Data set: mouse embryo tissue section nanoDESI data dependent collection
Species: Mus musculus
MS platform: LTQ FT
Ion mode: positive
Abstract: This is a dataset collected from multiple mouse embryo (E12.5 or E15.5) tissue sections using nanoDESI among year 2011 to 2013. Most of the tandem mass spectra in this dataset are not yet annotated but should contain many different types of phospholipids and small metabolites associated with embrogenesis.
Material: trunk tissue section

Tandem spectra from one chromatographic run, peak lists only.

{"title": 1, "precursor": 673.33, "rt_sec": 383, "mz_array": [389.1344, 390.1937, 539.9425, 546.9055, 598.0079, 598.8744, 613.3854, 614.6144, 635.9146, 654.3811], "intensity_array": [0.56, 0.62, 0.23, 0.28, 0.36, 0.30, 1.00, 0.26, 0.14, 0.19]}

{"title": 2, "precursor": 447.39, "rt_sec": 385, "mz_array": [164.0619, 164.9794, 186.1728, 227.2353, 305.1497, 306.1667, 333.1036, 348.8708, 419.2717, 429.3859], "intensity_array": [0.66, 0.20, 0.35, 0.22, 0.35, 0.34, 0.25, 0.27, 1.00, 0.26]}

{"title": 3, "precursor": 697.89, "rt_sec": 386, "mz_array": [389.0933, 414.3445, 550.1157, 571.9379, 623.0383, 623.9666, 637.2888, 639.2917, 660.3955, 668.1193], "intensity_array": [1.00, 0.30, 0.31, 0.40, 0.42, 0.41, 0.40, 0.48, 0.29, 0.52]}

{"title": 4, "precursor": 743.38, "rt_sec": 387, "mz_array": [595.0346, 669.0376, 671.2089, 682.9081, 683.5236, 684.4328, 699.4133, 714.6205, 715.2330, 725.3018], "intensity_array": [0.29, 0.26, 0.28, 0.50, 0.76, 0.43, 0.32, 0.26, 1.00, 0.33]}

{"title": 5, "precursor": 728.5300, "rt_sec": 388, "mz_array": [373.2740, 477.2461, 602.0039, 623.3500, 653.2556, 654.3453, 655.4359, 668.3108, 699.3086, 700.2581], "intensity_array": [0.13, 0.13, 0.22, 0.26, 0.48, 0.23, 0.18, 0.13, 1.00, 0.39]}

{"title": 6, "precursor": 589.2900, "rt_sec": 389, "mz_array": [305.1367, 306.1338, 307.2220, 462.7157, 529.1830, 530.4725, 531.4495, 560.3502, 570.2779, 571.5131], "intensity_array": [1.00, 0.87, 0.27, 0.07, 0.11, 0.15, 0.06, 0.06, 0.06, 0.11]}

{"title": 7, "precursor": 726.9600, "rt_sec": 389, "mz_array": [305.1811, 430.1339, 563.2428, 623.2914, 653.2653, 655.3149, 666.5210, 667.6124, 699.2518, 700.2734], "intensity_array": [0.13, 0.10, 0.13, 0.31, 0.43, 0.15, 0.35, 0.13, 1.00, 0.25]}

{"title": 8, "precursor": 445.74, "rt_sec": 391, "mz_array": [164.1470, 305.1340, 319.2585, 357.0980, 380.0872, 397.2852, 414.3418, 418.3971, 419.3280, 427.4567], "intensity_array": [0.56, 1.00, 0.14, 0.16, 0.31, 0.13, 0.34, 0.61, 0.29, 0.34]}

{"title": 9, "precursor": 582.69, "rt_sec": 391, "mz_array": [261.1262, 262.0935, 330.1163, 331.1335, 342.1728, 343.2520, 456.2125, 523.1616, 535.2412, 553.3047], "intensity_array": [1.00, 0.80, 0.34, 0.46, 0.39, 0.49, 0.47, 0.30, 0.83, 0.40]}

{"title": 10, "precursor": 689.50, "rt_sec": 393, "mz_array": [406.1725, 557.1710, 628.3397, 629.3434, 630.3911, 631.3405, 656.2913, 670.1079, 670.9127, 671.7571], "intensity_array": [0.23, 0.19, 0.17, 1.00, 0.34, 0.35, 0.18, 0.21, 0.16, 0.26]}

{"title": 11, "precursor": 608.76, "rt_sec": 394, "mz_array": [358.2686, 370.2359, 483.2935, 549.2341, 562.3239, 571.5702, 575.3596, 580.3756, 589.5925, 590.4346], "intensity_array": [0.38, 0.51, 0.43, 0.54, 1.00, 0.39, 0.41, 0.51, 0.93, 0.38]}

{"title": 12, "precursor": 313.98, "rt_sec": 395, "mz_array": [241.2038, 251.0360, 253.2859, 267.1605, 268.3064, 269.2680, 271.2664, 281.1165, 282.2184, 285.1518], "intensity_array": [0.19, 0.13, 0.07, 0.30, 0.04, 0.08, 0.06, 1.00, 0.15, 0.06]}

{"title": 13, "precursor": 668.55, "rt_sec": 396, "mz_array": [385.3078, 542.1438, 543.2938, 544.3088, 565.2136, 595.1867, 609.1986, 641.2424, 649.5331, 650.6908], "intensity_array": [0.22, 0.30, 0.30, 0.46, 0.15, 0.36, 0.15, 1.00, 0.29, 0.29]}

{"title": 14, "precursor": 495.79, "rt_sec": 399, "mz_array": [348.9117, 370.1400, 421.2441, 434.9140, 436.0146, 437.0511, 467.2241, 476.7876, 478.2974, 482.2133], "intensity_array": [0.29, 1.00, 0.24, 0.28, 0.26, 0.36, 0.32, 0.28, 0.25, 0.27]}

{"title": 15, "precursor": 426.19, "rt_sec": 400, "mz_array": [334.1576, 362.0549, 363.0946, 376.1303, 377.1856, 378.1764, 379.3260, 380.1656, 408.1100, 409.0966], "intensity_array": [0.06, 0.25, 0.07, 0.16, 0.05, 0.17, 0.06, 0.15, 1.00, 0.32]}

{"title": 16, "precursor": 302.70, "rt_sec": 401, "mz_array": [147.9767, 170.0623, 186.1070, 188.2373, 243.0768, 250.0096, 255.9890, 275.3110, 284.2335, 285.2017], "intensity_array": [0.20, 0.20, 0.42, 0.16, 0.62, 0.30, 0.20, 0.17, 0.16, 1.00]}

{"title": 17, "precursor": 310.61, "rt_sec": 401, "mz_array": [93.1205, 148.1327, 169.9895, 190.9941, 220.9195, 231.1747, 263.9031, 275.3024, 282.2235, 292.8967], "intensity_array": [0.47, 0.32, 0.50, 0.43, 0.54, 0.65, 0.96, 0.38, 1.00, 0.89]}

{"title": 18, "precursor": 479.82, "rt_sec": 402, "mz_array": [333.0436, 354.2329, 405.0522, 419.0869, 420.0410, 421.0869, 447.3934, 451.0371, 461.4811, 462.2055], "intensity_array": [0.85, 1.00, 0.52, 0.67, 0.27, 0.41, 0.47, 0.39, 0.52, 0.25]}

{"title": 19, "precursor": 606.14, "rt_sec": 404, "mz_array": [493.1074, 531.1739, 532.1232, 545.0662, 546.0613, 547.0717, 559.0137, 573.5637, 587.2965, 588.3325], "intensity_array": [0.38, 1.00, 0.39, 0.38, 0.54, 0.92, 0.40, 0.41, 0.98, 0.60]}

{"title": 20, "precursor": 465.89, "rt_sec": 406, "mz_array": [317.9342, 318.9687, 391.1198, 393.0312, 407.2303, 409.1981, 421.0556, 429.0885, 435.1958, 447.2223], "intensity_array": [0.31, 0.33, 0.45, 1.00, 0.70, 0.28, 0.26, 0.30, 0.65, 0.37]}

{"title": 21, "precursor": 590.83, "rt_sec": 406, "mz_array": [427.1013, 443.1309, 513.9655, 515.9062, 530.2502, 531.1573, 532.1655, 553.9390, 572.1250, 573.0720], "intensity_array": [0.84, 0.56, 0.60, 0.57, 0.49, 0.98, 0.51, 1.00, 0.73, 0.78]}

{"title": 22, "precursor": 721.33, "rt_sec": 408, "mz_array": [277.0212, 358.0789, 402.0669, 483.2539, 557.0299, 558.0338, 596.1604, 645.9043, 661.2856, 702.1066], "intensity_array": [0.24, 0.59, 0.32, 0.22, 0.26, 0.18, 1.00, 0.20, 0.18, 0.18]}

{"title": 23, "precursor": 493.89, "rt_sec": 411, "mz_array": [346.2120, 347.0869, 365.1108, 368.0608, 369.0768, 419.1438, 433.7636, 435.0283, 461.2212, 475.3970], "intensity_array": [0.06, 0.12, 0.04, 1.00, 0.11, 0.07, 0.06, 0.13, 0.08, 0.07]}

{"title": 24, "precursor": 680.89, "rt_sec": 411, "mz_array": [305.1683, 429.1755, 430.2496, 555.0381, 576.3057, 608.2775, 624.1777, 652.2998, 653.2820, 654.2357], "intensity_array": [0.05, 0.08, 0.07, 0.06, 0.12, 0.05, 0.04, 1.00, 0.32, 0.08]}

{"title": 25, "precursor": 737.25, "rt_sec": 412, "mz_array": [569.4253, 574.5254, 589.1624, 590.1872, 591.4515, 677.0812, 678.4382, 692.0967, 705.5168, 719.0585], "intensity_array": [0.39, 0.91, 0.41, 1.00, 0.44, 0.34, 0.65, 0.38, 0.34, 0.43]}

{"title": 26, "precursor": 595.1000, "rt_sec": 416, "mz_array": [447.1932, 520.2301, 521.2190, 534.0834, 535.1506, 536.2750, 548.1940, 562.2668, 563.3290, 577.8745], "intensity_array": [0.27, 0.62, 0.10, 0.14, 0.11, 0.11, 0.16, 1.00, 0.24, 0.10]}

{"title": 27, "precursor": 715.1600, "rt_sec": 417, "mz_array": [308.2729, 552.2106, 567.1705, 568.1532, 588.8431, 654.5059, 655.4556, 656.3534, 671.3107, 696.4507], "intensity_array": [0.23, 0.20, 0.31, 0.27, 0.25, 0.42, 1.00, 0.39, 0.42, 0.27]}

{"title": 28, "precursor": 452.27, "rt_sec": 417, "mz_array": [169.9779, 377.2167, 378.1908, 391.2270, 393.1879, 405.2892, 406.3178, 419.2045, 420.2038, 421.2849], "intensity_array": [0.16, 0.26, 0.04, 0.03, 0.02, 0.17, 0.02, 1.00, 0.20, 0.05]}

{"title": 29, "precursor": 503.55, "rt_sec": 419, "mz_array": [356.0104, 357.0041, 361.0761, 376.9906, 429.0492, 430.1710, 444.0040, 445.8888, 459.2690, 485.2589], "intensity_array": [0.53, 0.52, 0.50, 0.72, 0.56, 0.85, 0.57, 1.00, 0.65, 0.77]}

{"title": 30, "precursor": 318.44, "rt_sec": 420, "mz_array": [170.0210, 191.1995, 202.0872, 214.0948, 244.8182, 246.9312, 257.1917, 258.2330, 289.0488, 301.0521], "intensity_array": [0.65, 0.53, 0.48, 0.35, 1.00, 0.41, 0.33, 0.81, 0.36, 0.54]}
